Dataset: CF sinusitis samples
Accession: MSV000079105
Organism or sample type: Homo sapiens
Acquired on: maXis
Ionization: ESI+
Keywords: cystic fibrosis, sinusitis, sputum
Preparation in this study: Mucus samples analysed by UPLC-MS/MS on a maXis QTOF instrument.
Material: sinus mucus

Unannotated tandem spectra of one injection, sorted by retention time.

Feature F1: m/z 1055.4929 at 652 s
m/e:
158.963; 217.075; 226.952; 228.977; 294.939; 362.929; 363.920; 378.897; 404.275; 430.920; 431.919; 432.928; 479.864; 561.503; 582.892; 646.887; 647.559; 650.948; 651.872; 653.799; 656.367; 711.796; 713.815; 780.576; 906.070; 913.796; 915.807; 1032.699
abundance:
16; 16; 100; 17; 38; 60; 17; 17; 14; 60; 14; 20; 16; 15; 19; 16; 28; 16; 14; 13; 18; 17; 14; 15; 21; 14; 16; 14

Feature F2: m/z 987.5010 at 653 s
m/e:
226.954; 228.956; 294.943; 297.924; 362.924; 431.919; 454.869; 474.951; 531.874; 566.878; 579.886; 582.871; 602.397; 647.563; 647.621; 647.798; 649.552; 757.885; 770.856; 780.554; 780.626; 781.560; 788.715; 848.870; 849.542; 849.867; 869.203; 908.696
abundance:
100; 14; 12; 6; 19; 5; 6; 7; 6; 5; 8; 6; 7; 6; 6; 6; 6; 7; 6; 7; 5; 9; 7; 6; 5; 6; 6; 7

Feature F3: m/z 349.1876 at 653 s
m/e:
138.048; 142.962; 164.937; 180.073; 223.097; 304.205; 306.166; 322.176; 329.190; 332.147; 347.258; 349.187
abundance:
34; 35; 27; 30; 30; 28; 21; 19; 30; 19; 28; 100

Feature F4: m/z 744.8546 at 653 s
m/e:
106.962; 158.968; 184.073; 200.957; 226.954; 265.965; 268.943; 294.941; 336.929; 362.935; 401.943; 405.108; 407.158; 418.887; 430.921; 436.793; 478.919; 494.579; 513.330; 519.880; 520.843; 559.788; 623.469; 651.857; 655.123; 666.475; 684.518; 714.783
abundance:
24; 22; 100; 83; 87; 40; 38; 28; 71; 24; 25; 30; 33; 24; 29; 25; 26; 26; 23; 30; 25; 31; 23; 25; 27; 26; 46; 27

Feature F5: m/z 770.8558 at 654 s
m/e:
108.082; 146.980; 150.129; 158.966; 184.071; 185.075; 226.954; 279.214; 294.939; 307.948; 362.929; 363.933; 364.942; 430.915; 431.923; 433.302; 441.292; 448.938; 494.568; 495.586; 496.565; 498.908; 503.874; 518.860; 526.842; 539.793; 670.370; 721.509
abundance:
7; 7; 8; 9; 10; 7; 100; 9; 27; 10; 40; 14; 7; 30; 17; 7; 9; 9; 14; 7; 8; 12; 7; 8; 7; 12; 8; 8

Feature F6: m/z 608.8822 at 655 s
m/e:
129.988; 132.988; 135.004; 137.131; 151.152; 158.963; 186.094; 198.997; 200.954; 226.950; 251.132; 255.138; 265.959; 270.984; 310.934; 319.239; 323.145; 336.926; 343.309; 356.077; 357.009; 379.203; 471.353; 520.588; 538.799; 586.997; 589.783; 605.346
abundance:
26; 23; 21; 25; 24; 40; 24; 19; 100; 56; 18; 21; 21; 31; 18; 17; 24; 19; 22; 19; 18; 18; 23; 18; 22; 29; 26; 19

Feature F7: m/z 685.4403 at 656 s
m/e:
117.091; 130.160; 158.965; 226.954; 227.960; 239.965; 270.981; 298.919; 317.233; 366.900; 406.969; 431.377; 457.335; 462.884; 472.863; 487.322; 489.887; 494.567; 496.596; 502.887; 509.819; 549.523; 595.854; 641.497; 649.380; 659.368; 682.524; 685.442
abundance:
36; 38; 29; 32; 35; 23; 21; 31; 21; 34; 22; 29; 26; 29; 23; 23; 21; 43; 20; 20; 26; 20; 24; 30; 29; 25; 28; 100

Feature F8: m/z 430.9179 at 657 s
m/e:
120.989; 150.126; 158.966; 159.011; 159.968; 160.828; 161.199; 175.027; 198.078; 217.098; 226.954; 227.033; 229.010; 242.735; 294.946; 311.282; 312.301; 334.159; 360.908; 361.226; 362.168; 364.957; 375.237; 383.240; 387.197; 410.320; 429.321
abundance:
11; 6; 100; 5; 7; 7; 6; 6; 6; 9; 48; 8; 10; 5; 5; 8; 10; 9; 5; 7; 7; 6; 6; 6; 3; 9; 16

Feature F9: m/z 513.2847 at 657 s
m/e:
144.123; 158.969; 162.046; 174.943; 200.952; 226.952; 235.134; 240.915; 242.928; 243.942; 264.925; 270.991; 311.932; 323.181; 344.113; 354.903; 381.306; 389.861; 400.849; 440.151; 447.914; 471.116; 482.820; 506.876; 510.570; 510.869; 511.321; 513.287
abundance:
40; 35; 31; 30; 40; 84; 38; 36; 28; 100; 27; 29; 39; 28; 25; 24; 26; 23; 42; 28; 23; 27; 27; 28; 30; 39; 25; 60

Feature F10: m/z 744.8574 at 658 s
m/e:
158.968; 184.076; 197.968; 200.954; 213.966; 226.950; 231.066; 265.963; 266.986; 278.948; 301.217; 333.938; 336.933; 337.255; 337.932; 362.924; 401.941; 404.922; 430.920; 469.925; 473.882; 474.931; 516.949; 537.830; 540.876; 646.457; 675.581; 714.400
abundance:
26; 26; 27; 59; 23; 44; 23; 73; 26; 26; 22; 23; 100; 21; 26; 39; 28; 79; 35; 26; 23; 27; 23; 25; 29; 22; 31; 23

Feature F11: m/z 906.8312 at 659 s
m/e:
158.964; 162.024; 226.951; 227.960; 242.925; 256.959; 279.114; 285.127; 336.926; 362.930; 364.923; 430.918; 430.997; 431.910; 498.905; 500.902; 560.509; 566.895; 566.954; 567.904; 577.398; 635.897; 647.553; 655.836; 714.911; 724.830; 768.631; 816.829
abundance:
16; 18; 65; 14; 21; 14; 20; 15; 16; 69; 17; 100; 15; 14; 53; 20; 18; 39; 20; 15; 18; 14; 15; 18; 16; 16; 16; 16

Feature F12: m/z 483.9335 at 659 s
m/e:
137.060; 145.006; 145.959; 146.956; 149.024; 158.975; 171.009; 172.119; 226.952; 271.175; 325.166; 351.156; 362.938; 363.943; 413.270; 419.339; 424.236; 445.352; 446.449; 455.731; 472.906; 481.271; 481.566; 482.296; 483.935
abundance:
46; 66; 50; 19; 39; 37; 44; 41; 82; 32; 46; 34; 38; 46; 59; 10; 16; 36; 39; 5; 52; 100; 32; 51; 64

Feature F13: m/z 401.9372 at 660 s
m/e:
129.993; 137.056; 156.999; 158.963; 193.079; 197.974; 198.986; 200.951; 219.085; 226.946; 266.970; 283.265; 294.946; 311.285; 311.752; 333.196; 347.173; 358.153; 359.231; 362.934; 364.897; 399.217; 399.329; 400.160; 400.208; 400.253; 400.296
abundance:
100; 38; 36; 82; 26; 77; 40; 33; 58; 35; 25; 33; 34; 38; 4; 27; 42; 28; 42; 26; 28; 23; 26; 32; 28; 39; 9

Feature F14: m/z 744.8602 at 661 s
m/e:
122.103; 150.131; 151.941; 158.965; 184.074; 226.954; 265.960; 294.937; 336.927; 337.934; 362.930; 401.944; 404.918; 406.897; 414.284; 430.906; 430.916; 447.927; 469.922; 471.950; 472.908; 474.949; 475.966; 494.833; 537.935; 539.174; 540.891; 641.603
abundance:
22; 25; 21; 25; 32; 100; 21; 22; 28; 27; 28; 50; 45; 29; 24; 42; 36; 25; 33; 28; 66; 39; 25; 21; 23; 22; 60; 22

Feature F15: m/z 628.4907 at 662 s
m/e:
106.951; 135.002; 158.967; 216.951; 217.926; 218.079; 226.953; 228.959; 273.118; 288.931; 310.899; 313.307; 314.344; 341.362; 353.005; 354.899; 359.133; 366.909; 444.933; 449.237; 508.275; 554.897; 560.504; 560.577; 561.504; 562.510; 608.822; 626.356
abundance:
11; 12; 16; 10; 13; 12; 26; 12; 14; 10; 11; 11; 10; 11; 11; 16; 11; 19; 10; 14; 12; 12; 100; 13; 47; 25; 12; 18

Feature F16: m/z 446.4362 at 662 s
m/e:
106.947; 107.969; 135.004; 150.131; 174.937; 175.971; 176.066; 177.047; 186.016; 210.091; 243.946; 244.895; 265.969; 277.099; 277.146; 375.237; 388.137; 399.261; 400.236; 438.996; 444.253; 444.299; 444.337; 444.479
abundance:
44; 100; 46; 47; 47; 37; 35; 51; 17; 41; 42; 43; 33; 32; 24; 15; 38; 33; 32; 5; 24; 47; 36; 38

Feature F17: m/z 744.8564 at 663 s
m/e:
135.002; 184.073; 200.952; 226.950; 265.966; 268.974; 270.976; 271.982; 336.930; 337.934; 357.156; 375.172; 402.926; 404.923; 410.893; 472.910; 494.570; 494.585; 494.691; 498.915; 505.049; 524.583; 608.911; 630.850; 675.600; 728.813; 741.716; 742.551
abundance:
25; 24; 60; 91; 56; 27; 63; 36; 100; 28; 30; 28; 32; 68; 34; 26; 34; 38; 26; 35; 27; 27; 26; 25; 28; 34; 25; 35

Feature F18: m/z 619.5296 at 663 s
m/e:
158.969; 175.027; 197.966; 200.956; 208.948; 211.094; 226.951; 230.932; 240.916; 261.117; 265.973; 270.985; 277.981; 298.921; 329.165; 345.231; 367.891; 375.191; 472.909; 537.802; 540.020; 560.497; 561.517; 565.093; 583.411; 609.338; 616.601; 619.535
abundance:
25; 14; 12; 16; 21; 15; 27; 15; 12; 11; 13; 12; 16; 16; 13; 19; 11; 11; 13; 16; 17; 14; 12; 13; 12; 14; 12; 100

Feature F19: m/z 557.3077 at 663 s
m/e:
150.126; 200.953; 216.927; 218.923; 226.955; 235.788; 242.934; 249.159; 266.983; 294.933; 308.923; 352.904; 353.027; 353.083; 354.899; 376.900; 379.916; 381.299; 406.953; 419.200; 420.877; 422.866; 434.524; 434.935; 471.388; 502.865; 503.874; 554.882
abundance:
20; 43; 50; 55; 100; 25; 25; 21; 24; 24; 24; 44; 23; 21; 22; 25; 24; 25; 24; 30; 21; 27; 29; 30; 23; 24; 25; 40

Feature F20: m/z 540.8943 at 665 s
m/e:
135.006; 140.965; 147.998; 158.966; 185.213; 193.162; 197.977; 200.954; 201.953; 205.085; 226.956; 242.940; 252.275; 253.269; 254.283; 254.305; 264.270; 265.273; 282.289; 282.322; 283.262; 283.316; 296.294; 337.851; 403.220; 407.278; 538.301; 538.361
abundance:
15; 14; 19; 17; 13; 12; 12; 100; 14; 15; 31; 13; 12; 15; 18; 12; 56; 36; 19; 16; 17; 14; 13; 12; 16; 16; 14; 15

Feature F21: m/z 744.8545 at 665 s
m/e:
129.983; 135.003; 150.126; 200.952; 226.955; 267.963; 336.929; 337.164; 338.968; 362.930; 380.898; 401.943; 404.932; 406.974; 417.214; 469.931; 472.896; 474.816; 498.896; 530.516; 540.896; 608.871; 620.516; 634.294; 663.750; 741.554; 742.616; 744.847
abundance:
38; 39; 38; 69; 68; 56; 88; 42; 86; 65; 46; 87; 52; 52; 39; 100; 75; 54; 66; 45; 94; 76; 69; 40; 40; 43; 53; 53

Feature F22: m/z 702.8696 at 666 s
m/e:
129.987; 158.964; 172.958; 174.957; 218.917; 226.953; 227.956; 276.944; 294.943; 353.150; 362.928; 363.173; 363.941; 364.935; 430.914; 443.226; 480.833; 498.918; 504.875; 512.555; 518.860; 536.847; 558.842; 633.513; 635.535; 670.875; 671.169; 700.890
abundance:
5; 18; 4; 5; 4; 100; 4; 4; 21; 4; 16; 4; 4; 4; 11; 4; 4; 4; 4; 5; 6; 6; 5; 5; 4; 4; 7; 4

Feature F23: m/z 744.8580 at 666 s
m/e:
150.134; 158.963; 160.906; 184.076; 200.952; 201.952; 226.952; 249.105; 265.964; 270.979; 294.953; 336.925; 338.928; 360.972; 362.926; 401.958; 404.919; 406.951; 430.936; 473.902; 489.112; 496.720; 544.928; 579.907; 675.593; 741.597; 741.667; 742.654
abundance:
34; 55; 30; 32; 35; 32; 69; 28; 52; 100; 28; 64; 30; 38; 42; 35; 41; 70; 30; 30; 29; 34; 35; 32; 33; 39; 31; 29

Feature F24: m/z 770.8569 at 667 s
m/e:
158.963; 162.014; 170.019; 186.075; 216.919; 226.953; 227.958; 228.962; 242.940; 260.169; 265.966; 293.004; 294.939; 299.151; 323.922; 353.098; 359.907; 362.931; 363.169; 398.864; 420.877; 422.958; 430.922; 528.899; 619.526; 620.541; 638.854; 768.571
abundance:
23; 8; 8; 10; 7; 100; 14; 14; 8; 8; 8; 7; 16; 7; 7; 9; 10; 50; 8; 9; 7; 9; 27; 8; 7; 11; 8; 11

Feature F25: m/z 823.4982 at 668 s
m/e:
96.007; 150.129; 158.967; 199.087; 226.952; 294.932; 362.932; 417.922; 430.935; 437.196; 511.920; 546.551; 566.910; 605.879; 616.887; 619.538; 620.538; 620.576; 648.614; 665.638; 685.105; 688.626; 734.288; 740.752; 758.433; 780.559; 780.801; 821.699
abundance:
11; 14; 41; 13; 100; 14; 21; 14; 15; 11; 12; 11; 15; 11; 14; 19; 12; 11; 13; 12; 12; 13; 17; 12; 15; 12; 12; 11

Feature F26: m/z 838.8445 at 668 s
m/e:
106.954; 107.969; 122.925; 158.967; 226.952; 265.963; 273.148; 294.942; 295.941; 296.161; 361.267; 362.930; 363.931; 430.920; 431.921; 440.958; 495.590; 498.903; 499.981; 500.916; 510.557; 610.286; 617.209; 619.535; 634.881; 654.884; 705.339; 768.599
abundance:
10; 10; 10; 37; 73; 10; 12; 52; 13; 11; 11; 57; 12; 100; 25; 11; 12; 25; 12; 11; 11; 12; 13; 17; 10; 13; 10; 12

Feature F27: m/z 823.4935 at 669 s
m/e:
90.979; 150.124; 158.965; 159.971; 160.979; 196.995; 226.952; 229.043; 273.945; 294.955; 325.051; 344.863; 420.901; 430.916; 434.890; 475.971; 494.567; 498.905; 515.886; 553.431; 566.821; 573.849; 619.531; 621.305; 646.629; 685.303; 687.310; 758.433
abundance:
11; 8; 38; 10; 8; 12; 100; 12; 9; 9; 11; 9; 8; 10; 11; 8; 18; 13; 11; 8; 11; 8; 29; 11; 10; 9; 8; 14

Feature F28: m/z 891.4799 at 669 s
m/e:
158.960; 226.218; 226.953; 265.960; 291.120; 294.942; 295.124; 295.949; 357.777; 494.569; 495.568; 620.520; 621.551; 638.866; 648.558; 664.924; 675.905; 702.239; 727.562; 757.337; 757.846; 777.498; 796.739; 798.301; 826.098; 838.839; 887.556; 887.725
abundance:
9; 6; 77; 7; 6; 100; 6; 9; 6; 7; 6; 13; 6; 6; 7; 7; 6; 9; 7; 7; 6; 6; 8; 10; 7; 10; 6; 7

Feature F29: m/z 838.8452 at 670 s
m/e:
158.967; 226.953; 228.983; 265.963; 294.941; 304.979; 362.930; 363.933; 429.074; 430.919; 431.001; 431.924; 432.924; 448.934; 478.841; 494.585; 498.906; 499.903; 564.020; 566.890; 600.864; 619.524; 631.976; 633.888; 634.888; 768.595; 794.611; 836.892
abundance:
23; 82; 12; 15; 15; 10; 93; 18; 11; 100; 12; 27; 12; 12; 10; 13; 55; 19; 16; 15; 14; 20; 11; 11; 11; 15; 11; 12

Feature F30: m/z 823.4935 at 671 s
m/e:
158.968; 164.143; 226.954; 335.117; 336.923; 336.952; 344.926; 353.098; 356.882; 362.922; 481.903; 495.577; 505.877; 532.834; 541.834; 555.872; 578.829; 619.535; 620.531; 621.562; 622.962; 632.246; 644.854; 647.575; 648.568; 702.841; 808.234; 821.607
abundance:
45; 10; 100; 7; 9; 8; 10; 8; 10; 8; 7; 14; 8; 8; 10; 9; 8; 16; 7; 8; 10; 8; 8; 10; 8; 9; 10; 11

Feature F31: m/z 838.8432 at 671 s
m/e:
129.985; 189.082; 213.940; 216.140; 217.045; 221.969; 226.952; 243.940; 245.949; 294.939; 362.929; 363.927; 364.922; 381.295; 398.935; 430.916; 431.926; 432.871; 495.005; 498.902; 502.378; 545.128; 566.888; 584.825; 701.385; 702.904; 748.539; 775.818
abundance:
9; 12; 12; 9; 11; 10; 61; 10; 14; 28; 72; 12; 12; 11; 15; 100; 11; 10; 9; 21; 12; 9; 16; 9; 12; 11; 12; 8

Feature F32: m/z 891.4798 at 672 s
m/e:
158.965; 200.958; 226.221; 226.954; 227.003; 227.960; 270.967; 294.940; 313.103; 357.148; 366.922; 381.299; 398.891; 421.894; 430.913; 472.923; 488.879; 500.841; 505.873; 515.922; 553.922; 573.859; 583.867; 619.532; 620.100; 620.530; 621.544; 742.871
abundance:
11; 6; 6; 100; 5; 6; 7; 14; 6; 6; 5; 5; 6; 5; 5; 5; 5; 6; 6; 6; 6; 5; 5; 10; 6; 5; 6; 5

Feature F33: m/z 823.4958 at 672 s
m/e:
90.987; 123.044; 137.110; 158.965; 159.972; 164.149; 200.951; 226.953; 227.953; 257.923; 265.959; 268.974; 270.985; 278.974; 291.120; 299.151; 307.965; 362.929; 406.953; 412.929; 494.573; 547.347; 611.949; 619.531; 620.543; 621.528; 622.545; 734.795
abundance:
14; 11; 11; 64; 10; 11; 11; 100; 11; 12; 14; 11; 11; 11; 12; 15; 10; 19; 12; 10; 11; 11; 11; 26; 13; 12; 12; 12

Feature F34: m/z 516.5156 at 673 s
m/e:
106.956; 107.968; 128.953; 144.011; 158.965; 172.117; 202.996; 226.949; 240.144; 240.931; 242.937; 243.937; 265.963; 268.305; 293.090; 294.943; 310.843; 315.191; 356.130; 381.297; 383.006; 409.192; 469.342; 499.216; 499.319; 503.356; 514.355; 516.520
abundance:
39; 79; 38; 46; 100; 36; 33; 86; 44; 40; 62; 36; 38; 56; 41; 40; 47; 46; 38; 47; 42; 51; 32; 39; 45; 41; 33; 62

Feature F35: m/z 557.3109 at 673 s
m/e:
158.963; 188.101; 200.951; 216.924; 217.042; 217.923; 227.954; 282.068; 308.911; 313.184; 323.156; 333.948; 339.943; 341.174; 355.968; 357.250; 362.930; 366.910; 421.912; 490.327; 516.516; 517.437; 518.520; 525.349; 527.335; 554.360; 555.312; 557.309
abundance:
42; 37; 40; 100; 29; 39; 37; 30; 29; 36; 34; 48; 29; 30; 36; 29; 52; 30; 34; 40; 76; 38; 30; 56; 30; 29; 34; 34

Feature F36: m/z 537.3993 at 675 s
m/e:
90.981; 111.112; 129.133; 129.989; 132.965; 132.991; 158.964; 197.970; 198.953; 200.955; 216.931; 221.116; 221.966; 226.796; 254.286; 265.956; 278.908; 298.921; 334.891; 336.937; 342.951; 366.910; 450.525; 492.546; 494.531; 504.330; 513.312; 537.400
abundance:
30; 28; 47; 44; 41; 50; 47; 29; 32; 100; 32; 38; 36; 37; 47; 46; 39; 29; 41; 35; 35; 27; 38; 38; 32; 29; 35; 83

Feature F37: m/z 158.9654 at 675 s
m/e:
104.047; 105.054; 118.064; 142.061; 144.080; 145.083; 146.086
abundance:
44; 35; 43; 33; 44; 31; 100

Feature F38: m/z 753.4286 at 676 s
m/e:
88.111; 129.985; 174.951; 184.072; 218.929; 226.952; 235.134; 333.936; 336.915; 379.947; 481.208; 482.877; 502.905; 505.895; 619.532; 620.531; 621.544; 675.466; 685.438; 685.533; 686.448; 687.455; 688.448; 703.425; 709.382; 711.414; 732.805; 751.467
abundance:
6; 6; 6; 7; 7; 6; 6; 6; 6; 6; 6; 6; 6; 7; 59; 9; 7; 6; 100; 7; 59; 16; 6; 7; 11; 7; 6; 7

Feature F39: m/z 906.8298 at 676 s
m/e:
166.012; 226.953; 240.196; 241.204; 242.140; 243.115; 244.231; 244.243; 245.073; 246.183; 249.155; 265.963; 281.059; 309.676; 310.927; 362.928; 362.964; 430.920; 431.911; 433.902; 498.901; 566.897; 634.894; 685.444; 720.921; 770.610; 787.843; 838.891
abundance:
13; 100; 15; 14; 13; 16; 13; 20; 19; 14; 16; 21; 18; 13; 17; 46; 18; 70; 17; 14; 67; 27; 28; 18; 14; 14; 15; 15

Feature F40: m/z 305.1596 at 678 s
m/e:
212.240; 213.242; 290.194; 305.158
abundance:
30; 50; 57; 100

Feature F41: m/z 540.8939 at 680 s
m/e:
129.988; 132.988; 135.002; 137.061; 156.078; 158.968; 197.977; 198.955; 198.978; 200.953; 202.953; 202.993; 226.955; 243.086; 265.970; 270.975; 271.991; 282.329; 283.336; 290.313; 295.165; 336.923; 339.246; 341.129; 384.004; 420.860; 494.532; 538.259
abundance:
34; 10; 14; 13; 14; 12; 10; 10; 10; 100; 9; 7; 37; 9; 11; 9; 10; 10; 11; 10; 9; 10; 10; 8; 8; 7; 7; 9

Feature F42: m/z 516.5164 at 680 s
m/e:
107.971; 128.145; 128.959; 140.960; 158.963; 174.956; 175.030; 175.140; 181.084; 182.087; 200.956; 223.100; 226.949; 243.942; 270.985; 287.947; 298.921; 370.886; 371.215; 381.166; 381.302; 444.802; 485.277; 493.001; 497.288; 500.480; 514.373; 516.514
abundance:
49; 50; 68; 58; 100; 45; 50; 68; 59; 45; 58; 42; 84; 51; 39; 38; 54; 45; 53; 53; 58; 43; 78; 35; 53; 54; 53; 48

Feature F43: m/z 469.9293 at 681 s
m/e:
129.988; 132.991; 158.968; 163.000; 164.937; 179.068; 179.972; 197.977; 198.013; 198.947; 200.952; 215.074; 226.952; 231.053; 242.925; 244.892; 251.138; 265.965; 266.961; 335.062; 341.155; 384.422; 397.188; 403.316; 405.300; 420.869; 427.225; 467.546
abundance:
23; 19; 19; 19; 20; 22; 18; 21; 22; 27; 94; 23; 30; 20; 24; 18; 27; 100; 22; 25; 20; 22; 27; 20; 19; 22; 22; 21

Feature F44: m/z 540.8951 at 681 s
m/e:
129.988; 130.983; 135.006; 150.136; 158.966; 196.097; 200.953; 218.923; 229.966; 254.283; 265.964; 267.068; 269.937; 270.981; 272.031; 283.319; 309.136; 311.935; 348.900; 425.245; 433.824; 471.306; 522.534; 524.519; 538.435; 538.595; 538.786; 539.308
abundance:
30; 19; 37; 30; 26; 28; 100; 29; 29; 29; 24; 22; 30; 53; 22; 28; 20; 22; 26; 21; 32; 22; 24; 22; 28; 22; 25; 21

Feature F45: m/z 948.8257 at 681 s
m/e:
158.963; 200.960; 226.954; 265.969; 270.977; 278.117; 283.118; 362.932; 404.918; 430.919; 469.929; 472.900; 490.909; 540.894; 540.931; 544.320; 566.946; 571.075; 605.909; 606.570; 608.880; 619.520; 659.664; 660.861; 717.820; 812.994; 877.691; 899.826
abundance:
91; 43; 100; 54; 59; 47; 44; 69; 72; 80; 55; 73; 46; 77; 56; 45; 52; 45; 41; 44; 57; 64; 47; 40; 45; 48; 42; 49

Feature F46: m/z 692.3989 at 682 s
m/e:
150.131; 156.997; 158.968; 163.039; 200.951; 216.923; 218.918; 226.955; 234.994; 237.115; 253.098; 265.972; 310.134; 311.299; 337.054; 353.916; 354.884; 416.881; 424.879; 430.910; 475.051; 558.099; 592.560; 607.904; 622.426; 638.864; 690.768; 692.400
abundance:
23; 24; 52; 23; 28; 43; 21; 100; 22; 20; 21; 27; 24; 18; 18; 22; 18; 18; 20; 21; 21; 27; 23; 23; 20; 22; 20; 20

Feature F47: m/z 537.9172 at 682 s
m/e:
129.987; 132.988; 150.131; 158.967; 174.961; 184.083; 197.974; 198.964; 199.003; 200.955; 240.925; 242.925; 254.283; 265.963; 265.987; 282.308; 283.279; 367.914; 375.939; 449.398; 459.243; 473.339; 482.409; 484.287; 492.544; 513.948; 535.207; 535.340
abundance:
100; 61; 35; 51; 23; 28; 48; 31; 29; 85; 30; 31; 33; 49; 39; 52; 24; 25; 20; 30; 28; 30; 28; 29; 30; 21; 30; 19

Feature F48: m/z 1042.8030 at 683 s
m/e:
226.955; 242.925; 270.979; 274.070; 310.917; 336.934; 362.927; 416.995; 430.916; 431.915; 432.916; 498.900; 537.904; 566.898; 567.921; 568.860; 634.884; 685.397; 698.148; 700.821; 702.868; 774.809; 781.794; 794.841; 838.764; 840.841; 880.753; 911.271
abundance:
100; 42; 27; 41; 22; 30; 48; 27; 61; 32; 23; 76; 28; 59; 27; 29; 65; 23; 25; 29; 39; 24; 24; 29; 23; 22; 23; 43

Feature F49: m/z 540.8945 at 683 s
m/e:
90.975; 129.988; 134.021; 135.002; 137.058; 147.086; 149.019; 158.963; 200.952; 201.956; 202.992; 226.257; 226.949; 227.963; 254.296; 258.906; 270.974; 291.892; 309.175; 311.324; 336.919; 441.660; 471.293; 487.252; 494.540; 498.958; 522.529; 539.315
abundance:
21; 50; 23; 48; 16; 16; 17; 27; 100; 22; 19; 20; 20; 19; 16; 17; 30; 16; 18; 20; 18; 20; 33; 16; 24; 23; 20; 18

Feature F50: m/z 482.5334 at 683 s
m/e:
162.937; 180.945; 193.085; 200.952; 218.926; 219.857; 226.251; 226.949; 230.926; 240.268; 240.919; 251.120; 253.142; 254.281; 260.284; 282.319; 283.319; 286.318; 301.144; 305.209; 310.348; 383.287; 413.256; 418.858; 440.126; 464.521; 477.378; 482.531
abundance:
15; 21; 17; 15; 17; 15; 17; 28; 12; 15; 15; 12; 15; 29; 17; 18; 18; 16; 12; 13; 12; 16; 13; 14; 14; 12; 12; 100

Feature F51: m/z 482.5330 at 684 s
m/e:
140.956; 156.177; 164.146; 177.113; 200.959; 210.961; 218.923; 226.257; 230.062; 230.249; 232.922; 240.277; 242.277; 249.108; 254.286; 258.285; 268.126; 286.301; 301.148; 302.167; 312.146; 313.931; 464.529; 465.560; 466.505; 480.453; 480.561; 482.531
abundance:
16; 16; 22; 19; 20; 20; 14; 35; 13; 15; 17; 22; 18; 16; 53; 15; 13; 20; 20; 13; 14; 16; 29; 17; 18; 16; 14; 100
